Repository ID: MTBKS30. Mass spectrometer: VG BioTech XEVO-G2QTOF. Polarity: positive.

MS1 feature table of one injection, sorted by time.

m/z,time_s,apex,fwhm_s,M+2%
303.232,318,1.0e3,4,-
567.218,318,1.0e3,1,-
574.285,318,5.7e2,1,-
344.148,318,5.7e2,3,-
319.224,318,6.7e2,2,-
425.306,318,6.1e2,1,-
301.215,318,6.3e2,1,-
551.233,318,6.7e2,1,-
441.306,318,5.7e2,1,-
520.286,318,6.1e2,3,-
407.292,318,6.1e2,2,-
549.334,318,5.6e2,1,-
451.249,319,1.1e3,4,-
471.270,319,5.6e2,1,-
551.239,319,7.0e2,0,-
1110.538,319,5.4e2,1,-
567.228,319,1.8e3,3,-
548.324,319,1.4e3,1,-
520.295,319,7.3e2,3,-
610.291,319,6.8e2,1,-
381.137,319,6.8e2,2,-
167.070,319,1.1e3,3,-
487.259,319,7.1e2,1,-
425.301,319,6.4e2,3,-
325.117,319,5.6e2,2,-
969.498,319,5.5e2,1,-
971.525,319,8.6e2,0,-
1151.547,319,5.4e2,1,-
888.372,319,6.1e2,1,-
1087.491,319,1.4e3,2,-
1105.494,320,1.3e3,2,-
591.299,320,7.4e2,1,-
125.096,320,1.6e3,4,-
971.511,320,1.1e3,1,-
548.311,320,7.7e2,1,-
569.244,320,7.1e2,1,-
311.198,320,5.9e2,1,-
609.312,320,5.6e2,1,-
1071.509,320,5.4e2,0,-
467.244,320,1.8e3,3,-
